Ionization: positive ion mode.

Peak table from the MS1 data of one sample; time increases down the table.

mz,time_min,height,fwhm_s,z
489.733,18.52,6.2e1,8,-
345.809,18.52,3.7e1,4,-
379.837,18.53,6.9e1,15,-
299.866,18.53,2.9e1,7,-
401.744,18.54,4.2e1,9,-
285.846,18.54,2.6e1,5,-
281.857,18.54,2.4e1,9,-
343.811,18.54,5.8e1,14,-
341.812,18.54,5.6e1,5,-
488.734,18.54,5.2e1,4,-
340.810,18.54,4.6e1,19,-
111.967,18.54,3.4e1,8,-
131.932,18.54,2.9e1,5,-
287.835,18.54,2.8e1,4,-
223.983,18.54,2.4e1,4,-
383.834,18.55,9.7e1,6,-
344.810,18.55,3.7e1,6,-
381.835,18.56,6.9e1,27,-
387.834,18.56,3.2e1,7,-
294.873,18.56,2.8e1,4,-
149.024,18.56,2.5e1,6,-
298.081,18.56,2.4e1,3,-
383.838,18.57,9.6e1,14,-
253.853,18.58,4.1e1,8,-
357.825,18.59,2.7e1,6,-
341.808,18.60,5.6e1,10,-
142.990,18.60,6.2e1,18,-
118.945,18.60,5.8e1,5,-
484.732,18.60,3.7e1,5,-
177.052,18.60,3.5e1,28,-
347.813,18.61,2.9e1,12,-
287.882,18.62,4.9e1,5,-
342.810,18.62,4.9e1,11,-
131.928,18.63,3.1e1,5,-
289.884,18.63,2.7e1,8,-
603.638,18.63,2.4e1,5,-
386.829,18.64,7.5e1,5,-
355.830,18.64,2.5e1,7,-
380.835,18.65,1.0e2,31,-
147.941,18.65,6.8e1,7,-
345.804,18.65,4.9e1,9,-
339.809,18.65,4.4e1,4,-
178.991,18.65,3.1e1,2,-
144.961,18.65,2.8e1,8,-
452.734,18.65,2.4e1,4,-
490.742,18.66,4.5e1,4,-
138.968,18.66,4.1e1,8,-
403.744,18.66,3.5e1,4,-
607.625,18.66,2.7e1,6,-
605.624,18.66,2.3e1,4,-
357.817,18.68,2.5e1,4,-
483.739,18.69,2.9e1,4,-
155.972,18.69,2.4e1,5,-
116.952,18.70,4.7e1,16,-
388.830,18.70,4.1e1,9,-
261.856,18.70,3.0e1,4,-
131.931,18.70,2.8e1,3,-
407.743,18.71,3.0e1,4,-
408.765,18.71,3.0e1,3,-
604.629,18.71,2.4e1,4,-
489.737,18.73,5.3e1,9,-
177.051,18.73,4.4e1,13,-
347.892,18.73,2.4e1,4,-
142.960,18.74,9.5e1,19,-
139.984,18.75,8.2e1,4,-
159.966,18.75,7.6e1,25,-
117.959,18.75,5.6e1,5,-
140.949,18.75,5.0e1,5,-
488.743,18.75,4.9e1,19,-
338.811,18.75,3.4e1,16,-
483.729,18.75,2.4e1,3,-
149.023,18.75,2.4e1,12,-
378.834,18.76,4.9e1,5,-
253.851,18.76,3.2e1,7,-
493.740,18.76,4.0e1,4,-
156.968,18.76,2.8e1,5,-
387.832,18.76,2.6e1,4,-
178.986,18.76,2.5e1,7,-
117.979,18.76,2.5e1,11,-
487.730,18.77,5.7e1,7,-
178.990,18.77,2.6e1,8,-
491.743,18.78,5.4e1,9,-
359.818,18.78,3.3e1,4,-
248.860,18.78,3.0e1,8,-
341.813,18.79,5.8e1,5,-
345.809,18.79,5.5e1,17,-
379.840,18.79,4.7e1,27,-
357.818,18.79,2.6e1,4,-
401.743,18.80,3.1e1,5,-
384.830,18.81,6.8e1,9,-
188.971,18.81,2.8e1,7,-
142.989,18.82,6.6e1,21,-
256.855,18.82,3.3e1,7,-
377.842,18.82,3.0e1,5,-
489.743,18.82,5.1e1,3,-
344.809,18.82,4.7e1,25,-
485.732,18.82,4.6e1,10,-
257.848,18.82,3.5e1,5,-
301.852,18.82,2.7e1,3,-
145.926,18.83,6.2e1,5,-
300.861,18.83,5.0e1,4,-
337.817,18.83,4.1e1,4,-
263.863,18.83,2.8e1,3,-
360.824,18.83,2.4e1,4,-
386.837,18.84,7.6e1,13,-
117.962,18.84,4.3e1,3,-
304.873,18.84,3.4e1,4,-
495.723,18.84,3.3e1,6,-
357.823,18.84,2.8e1,3,-
335.814,18.84,2.5e1,3,-
223.062,18.86,3.7e1,8,-
256.850,18.86,3.1e1,7,-
345.808,18.87,4.6e1,7,-
484.714,18.87,3.3e1,4,-
100.958,18.87,2.7e1,4,-
342.805,18.87,4.7e1,8,-
117.959,18.87,4.3e1,10,-
259.845,18.87,3.5e1,4,-
359.818,18.87,2.9e1,5,-
407.742,18.87,2.6e1,5,-
281.048,18.88,4.9e1,14,-
298.856,18.88,3.4e1,11,-
287.853,18.88,2.5e1,4,-
246.862,18.89,4.9e1,6,-
138.967,18.89,2.9e1,6,-
281.853,18.89,2.5e1,5,-
388.831,18.90,4.5e1,5,-
408.771,18.90,2.5e1,7,-
185.986,18.91,3.1e1,4,-
188.976,18.92,3.1e1,7,-
259.850,18.93,4.5e1,6,-
338.810,18.93,3.3e1,7,-
183.961,18.93,3.0e1,19,-
149.022,18.93,2.9e1,5,-
302.852,18.93,2.8e1,2,-
362.819,18.93,2.5e1,4,-
135.944,18.93,3.4e1,2,-
126.966,18.93,2.6e1,14,-
336.813,18.93,2.4e1,5,-
489.739,18.94,4.5e1,9,-
347.898,18.94,2.4e1,12,-
360.820,18.95,2.5e1,6,-
491.738,18.96,4.9e1,15,-
177.053,18.97,2.9e1,6,-
185.981,18.97,2.9e1,6,-
155.970,18.97,2.4e1,9,-
281.045,18.98,4.8e1,7,-
259.856,18.98,3.3e1,5,-
156.970,18.98,3.0e1,6,-
300.860,18.98,3.2e1,8,-
341.809,18.99,6.2e1,20,-
405.747,18.99,3.0e1,8,-
117.936,19.00,3.9e1,12,-
490.731,19.01,3.8e1,5,-
187.968,19.01,3.3e1,5,-
485.731,19.01,3.3e1,12,-
100.958,19.01,2.3e1,12,-
382.840,19.02,6.1e1,5,-
178.991,19.02,2.3e1,4,-
117.979,19.03,3.9e1,10,-
487.745,19.03,3.8e1,5,-
377.835,19.03,2.7e1,8,-
386.836,19.03,5.6e1,4,-
246.863,19.03,3.5e1,4,-
135.944,19.03,3.4e1,6,-
185.987,19.03,3.3e1,9,-
378.836,19.04,3.9e1,8,-
260.878,19.04,2.3e1,5,-
385.832,19.05,5.3e1,8,-
146.954,19.05,3.4e1,6,-
403.741,19.05,2.6e1,8,-
281.047,19.06,5.7e1,12,-
298.078,19.06,2.9e1,7,-
131.931,19.06,2.7e1,6,-
257.848,19.06,2.4e1,3,-
360.824,19.07,2.3e1,6,-
147.942,19.08,8.5e1,5,-
116.953,19.09,5.4e1,26,-
342.810,19.09,4.8e1,16,-
149.022,19.09,2.8e1,25,-
409.745,19.09,2.4e1,3,-
297.077,19.09,8.7e1,30,-
345.806,19.09,4.7e1,10,-
126.967,19.09,2.7e1,5,-
156.967,19.09,2.4e1,6,-
488.735,19.12,3.2e1,4,-
343.810,19.13,5.3e1,11,-
259.851,19.13,3.7e1,8,-
163.940,19.14,3.3e1,7,-
490.741,19.14,2.9e1,5,-
261.860,19.14,2.4e1,4,-
103.962,19.15,3.4e1,43,-
379.831,19.16,4.0e1,9,-
347.809,19.16,3.2e1,14,-
337.813,19.16,2.8e1,8,-
135.942,19.16,2.6e1,3,-
401.743,19.16,2.5e1,7,-
137.964,19.18,5.4e1,6,-
161.968,19.18,4.4e1,45,-
340.812,19.18,3.3e1,7,-
